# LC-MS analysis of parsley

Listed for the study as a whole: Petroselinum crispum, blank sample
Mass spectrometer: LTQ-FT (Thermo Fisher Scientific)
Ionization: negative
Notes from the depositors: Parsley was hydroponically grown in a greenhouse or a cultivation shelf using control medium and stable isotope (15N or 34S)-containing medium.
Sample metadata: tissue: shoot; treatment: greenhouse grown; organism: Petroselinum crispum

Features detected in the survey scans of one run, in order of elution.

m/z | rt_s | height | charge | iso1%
442.0113 | 3037 | 2.0e4 | - | -
991.2175 | 3037 | 1.8e4 | 1 | 50
207.0476 | 3037 | 1.8e4 | - | -
1093.2459 | 3039 | 3.3e4 | 1 | 62
613.8993 | 3039 | 3.1e4 | - | -
953.3302 | 3041 | 5.4e4 | 1 | 40
617.1516 | 3041 | 3.3e4 | 1 | 32
975.3154 | 3041 | 2.9e4 | 1 | 61
963.3148 | 3041 | 2.8e4 | 1 | 59
480.4419 | 3041 | 2.2e4 | - | -
911.2845 | 3041 | 1.9e4 | - | -
1019.2683 | 3044 | 5.3e4 | 1 | 50
481.2295 | 3044 | 3.4e4 | 1 | 24
689.1732 | 3044 | 2.4e4 | - | -
611.2563 | 3046 | 5.4e4 | 1 | 26
1033.2830 | 3046 | 4.1e4 | 1 | 40
531.1513 | 3046 | 2.0e4 | - | -
435.2241 | 3046 | 1.8e4 | - | -
575.1411 | 3048 | 8.9e4 | 1 | 33
957.2310 | 3048 | 2.0e4 | 1 | 51
705.2032 | 3050 | 4.5e4 | 1 | 45
1097.3725 | 3050 | 4.1e4 | 1 | 56
526.2188 | 3050 | 2.4e4 | - | -
597.1827 | 3052 | 5.0e4 | 1 | 28
761.2296 | 3052 | 4.6e4 | 1 | 34
975.2417 | 3052 | 3.0e4 | - | -
1019.3413 | 3052 | 2.5e4 | 1 | 58
509.2244 | 3054 | 8.5e4 | 1 | 26
413.1456 | 3054 | 2.6e4 | - | -
661.2711 | 3054 | 1.9e4 | - | -
855.4625 | 3054 | 1.8e4 | 1 | 37
693.2034 | 3056 | 2.3e4 | 1 | 41
581.5989 | 3056 | 2.2e4 | - | -
735.3073 | 3058 | 2.0e4 | 1 | 39
995.3410 | 3058 | 2.0e4 | 1 | 48
489.1982 | 3060 | 9.2e4 | 1 | 18
443.1926 | 3060 | 4.5e4 | 1 | 19
679.3547 | 3060 | 2.6e4 | 1 | 37
1171.4460 | 3060 | 2.1e4 | 1 | 43
526.2061 | 3065 | 2.0e4 | - | -
1003.4610 | 3065 | 1.8e4 | 1 | 53
991.3102 | 3067 | 5.3e4 | 1 | 48
1313.2701 | 3067 | 4.3e4 | 1 | 72
1253.2843 | 3067 | 3.3e4 | 1 | 60
569.1879 | 3067 | 3.2e4 | 1 | 37
1071.3007 | 3067 | 2.5e4 | 1 | 47
587.1411 | 3067 | 2.0e4 | - | -
883.2305 | 3067 | 2.0e4 | - | -
1283.2949 | 3069 | 8.0e4 | 1 | 59
953.3303 | 3069 | 1.9e4 | 1 | 61
1065.1726 | 3069 | 1.8e4 | 1 | 56
481.2295 | 3072 | 5.4e4 | 1 | 25
983.3422 | 3072 | 5.4e4 | 1 | 52
284.0330 | 3072 | 4.4e4 | 1 | 20
435.2242 | 3072 | 3.9e4 | 1 | 25
1121.2763 | 3072 | 3.2e4 | - | -
526.2148 | 3072 | 3.0e4 | - | -
839.3919 | 3072 | 2.9e4 | 1 | 49
650.0288 | 3072 | 2.8e4 | - | -
931.2522 | 3072 | 2.7e4 | 1 | 50
480.4578 | 3072 | 2.4e4 | - | -
613.9145 | 3072 | 2.1e4 | - | -
690.6534 | 3072 | 2.0e4 | - | -
736.6957 | 3072 | 2.0e4 | - | -
1183.3727 | 3073 | 6.9e4 | 1 | 57
633.1828 | 3073 | 5.0e4 | 1 | 32
1225.2896 | 3073 | 4.6e4 | 1 | 76
639.3239 | 3073 | 2.1e4 | - | -
1193.3736 | 3073 | 1.8e4 | 1 | 66
1381.2524 | 3073 | 1.8e4 | - | -
1223.3839 | 3076 | 7.7e4 | 1 | 62
581.5835 | 3076 | 2.6e4 | - | -
526.1965 | 3076 | 2.2e4 | - | -
650.0087 | 3076 | 2.2e4 | - | -
761.2299 | 3078 | 4.5e4 | - | -
816.1993 | 3082 | 8.9e4 | 1 | 48
533.2245 | 3082 | 5.2e4 | - | -
772.2094 | 3082 | 2.4e4 | 1 | 36
613.2506 | 3085 | 7.9e4 | 1 | 34
511.1463 | 3085 | 3.9e4 | 1 | 21
1021.2631 | 3087 | 2.9e4 | 1 | 49
1111.2236 | 3087 | 2.2e4 | 1 | 41
1111.2563 | 3087 | 1.9e4 | 1 | 56
971.3409 | 3089 | 5.0e4 | 1 | 55
1227.2678 | 3089 | 4.9e4 | 1 | 60
469.2295 | 3089 | 4.6e4 | 1 | 22
1125.3294 | 3089 | 3.7e4 | 1 | 59
466.1989 | 3089 | 1.8e4 | 1 | 35
547.1461 | 3091 | 8.3e4 | - | -
423.2240 | 3091 | 6.8e4 | 1 | 20
593.1515 | 3093 | 5.5e4 | 1 | 34
767.3707 | 3093 | 4.1e4 | 1 | 45
647.2924 | 3093 | 3.1e4 | 1 | 36
581.6118 | 3093 | 2.3e4 | - | -
526.2168 | 3093 | 2.2e4 | - | -
650.0360 | 3093 | 2.2e4 | - | -
526.2224 | 3093 | 2.2e4 | - | -
699.2504 | 3093 | 2.1e4 | 1 | 36
549.1255 | 3093 | 1.8e4 | 1 | 31
651.1562 | 3095 | 2.4e4 | - | -
